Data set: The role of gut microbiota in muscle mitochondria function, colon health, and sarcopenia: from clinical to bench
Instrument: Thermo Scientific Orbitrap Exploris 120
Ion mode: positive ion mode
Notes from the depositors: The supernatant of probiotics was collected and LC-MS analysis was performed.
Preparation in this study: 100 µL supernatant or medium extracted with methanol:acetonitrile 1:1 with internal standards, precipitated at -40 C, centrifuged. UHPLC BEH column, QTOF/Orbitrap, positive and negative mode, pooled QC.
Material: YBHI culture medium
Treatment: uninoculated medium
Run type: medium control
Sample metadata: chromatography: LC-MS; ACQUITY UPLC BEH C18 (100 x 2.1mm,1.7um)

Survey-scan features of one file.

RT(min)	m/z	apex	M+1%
4.46	691.4	2.8e5	-
4.46	983.5	2.3e5	-
4.46	694.3	2.3e5	-
4.46	630.3	2.2e5	-
4.47	522.2	3.3e6	24
4.47	439.2	2.6e6	17
4.47	438.2	1.4e6	-
4.47	425.1	1.2e6	-
4.47	660.2	6.5e5	-
4.47	739.3	6.0e5	29
4.47	433.2	5.2e5	-
4.47	516.2	4.2e5	40
4.47	477.2	4.1e5	-
4.47	305.1	3.9e5	-
4.47	491.2	3.9e5	-
4.47	643.3	3.8e5	-
4.47	453.2	3.8e5	-
4.47	399.1	3.5e5	-
4.47	543.8	3.1e5	41
4.47	646.9	3.1e5	-
4.47	401.2	3.0e5	-
4.47	626.3	2.9e5	-
4.47	361.2	2.8e5	-
4.47	325.1	2.3e5	-
4.48	277.2	2.6e6	22
4.48	555.2	2.2e6	30
4.48	488.1	2.0e6	18
4.48	598.3	6.6e5	-
4.48	887.4	6.5e5	49
4.48	747.3	4.0e5	-
4.48	559.2	4.0e5	-
4.48	662.8	3.6e5	-
4.48	528.1	3.5e5	-
4.48	201.1	2.9e5	-
4.48	812.4	2.5e5	-
4.48	493.7	2.3e5	-
4.49	654.2	2.3e6	28
4.49	205.1	1.3e6	-
4.49	410.2	1.1e6	19
4.49	681.3	1.1e6	29
4.49	617.8	6.4e5	29
4.49	452.7	5.8e5	-
4.49	487.2	5.7e5	-
4.49	768.4	5.5e5	-
4.49	291.2	5.5e5	-
4.49	481.2	5.3e5	20
4.49	768.9	5.3e5	-
4.49	730.3	5.1e5	-
4.49	511.2	5.1e5	33
4.49	700.3	4.5e5	-
4.49	414.3	3.7e5	-
4.49	315.2	3.7e5	-
4.49	281.1	2.8e5	-
4.49	455.3	2.5e5	-
4.49	553.8	2.4e5	-
4.49	536.2	2.2e5	-
4.49	481.7	2.2e5	-
4.50	333.2	1.3e6	12
4.50	366.2	1.3e6	-
4.50	405.2	9.0e5	-
4.50	442.3	8.4e5	-
4.50	466.2	7.4e5	-
4.50	697.3	7.3e5	23
4.50	633.3	7.1e5	27
4.50	414.1	6.2e5	-
4.50	699.8	4.9e5	-
4.50	420.2	4.7e5	-
4.50	670.1	4.4e5	-
4.50	614.3	3.8e5	-
4.50	970.4	3.8e5	60
4.50	688.3	3.8e5	48
4.50	351.7	3.7e5	-
4.50	764.9	3.5e5	-
4.50	522.8	3.2e5	-
4.50	765.4	2.7e5	-
4.50	228.1	2.7e5	-
4.50	500.3	2.6e5	-
4.52	728.4	1.7e6	30
4.52	618.3	1.5e6	-
4.52	551.2	1.4e6	22
4.52	728.9	1.3e6	19
4.52	75.0	1.1e6	-
4.52	352.1	7.6e5	-
4.52	565.1	7.4e5	-
4.52	413.8	6.2e5	18
4.52	446.2	4.8e5	-
4.52	626.8	4.3e5	-
4.52	451.2	4.1e5	46
4.52	220.6	3.1e5	-
4.52	307.7	2.8e5	-
4.52	632.9	2.8e5	-
4.52	265.2	2.7e5	-
4.52	430.2	2.4e5	-
4.52	657.3	2.3e5	44
4.52	521.8	2.3e5	-
4.52	597.2	2.3e5	-
4.53	847.3	1.4e6	41
4.53	233.1	9.7e5	-
4.53	396.2	9.4e5	-
4.53	777.4	9.1e5	30
4.53	777.9	6.3e5	-
4.53	429.7	4.3e5	-
4.54	624.3	1.4e6	34
4.54	438.7	1.3e6	15
4.54	565.3	6.2e5	46
4.54	565.8	4.2e5	-
4.54	737.2	4.0e5	-
4.54	752.8	4.0e5	-
4.54	687.3	3.6e5	-
4.54	288.2	3.6e5	-
4.54	868.3	3.0e5	-
4.54	539.2	2.2e5	-
4.55	542.2	2.1e6	16
4.55	406.1	1.7e6	19
4.55	465.2	1.5e6	-
4.55	622.2	1.4e6	-
4.55	507.2	1.2e6	22
4.55	975.3	1.0e6	53
4.55	573.3	9.6e5	-
4.55	508.7	9.3e5	-
4.55	770.3	8.0e5	41
4.55	523.8	5.7e5	-
4.55	509.2	4.2e5	-
4.55	939.4	4.2e5	-
4.55	524.2	3.6e5	42
4.55	1090.4	3.1e5	45
4.55	824.4	2.9e5	30
4.55	589.2	2.9e5	-
4.55	669.1	2.9e5	-
4.55	546.3	2.6e5	43
4.55	467.2	2.6e5	-
4.56	493.2	1.3e6	22
4.56	476.7	9.3e5	-
4.56	301.7	8.6e5	-
4.56	290.1	7.0e5	-
4.56	969.9	3.7e5	-
4.56	392.1	3.2e5	-
4.56	591.8	2.9e5	-
4.56	644.2	2.9e5	-
4.56	447.2	2.5e5	-
4.56	236.6	2.2e5	-
4.57	711.3	1.4e6	32
4.57	424.1	8.3e5	-
4.57	486.3	5.5e5	-
4.57	423.2	5.4e5	-
4.57	1103.4	4.1e5	54
4.57	602.3	4.1e5	48
4.57	952.4	4.0e5	42
4.57	301.2	3.5e5	-
4.57	304.2	3.0e5	-
4.57	494.8	2.9e5	-
4.58	316.2	2.8e6	-
4.58	570.3	1.7e6	21
4.58	753.3	1.6e6	37
4.58	753.8	1.2e6	24
4.58	316.7	9.8e5	-
4.58	635.3	9.8e5	29
4.58	837.3	7.3e5	48
4.58	591.3	6.6e5	-
4.58	831.4	5.7e5	45
4.58	764.3	5.0e5	-
4.58	437.2	4.9e5	-
4.58	978.9	4.8e5	54
4.58	831.9	4.5e5	-
4.58	764.8	3.8e5	-
4.58	827.3	3.4e5	-
4.58	642.2	3.3e5	-
4.58	520.2	3.1e5	-
4.58	797.3	2.6e5	-
4.58	671.3	2.4e5	-
4.58	862.9	2.4e5	-
4.58	240.2	2.3e5	-
4.58	187.1	2.2e5	-
4.59	849.3	3.3e6	37
4.59	505.2	1.9e6	20
4.59	489.2	1.1e6	-
4.59	710.3	1.1e6	-
4.59	890.3	1.1e6	36
4.59	977.4	1.1e6	54
4.59	489.7	7.1e5	-
4.59	803.4	5.8e5	46
4.59	514.7	3.9e5	-
4.59	479.2	3.8e5	-
4.59	417.2	3.6e5	-
4.59	319.2	2.7e5	-
4.59	669.3	2.5e5	-
4.59	515.2	2.4e5	-
4.59	901.4	2.3e5	-
4.60	745.3	9.5e5	48
4.60	805.8	4.5e5	32
4.60	806.3	3.6e5	-
4.60	705.3	2.5e5	-
4.60	805.3	2.2e5	-
4.62	527.2	9.1e5	-
4.62	495.8	6.2e5	-
4.62	487.2	6.1e5	-
4.62	496.3	4.3e5	-
4.62	325.1	4.1e5	-
4.62	767.3	4.0e5	-
4.62	648.2	3.8e5	-
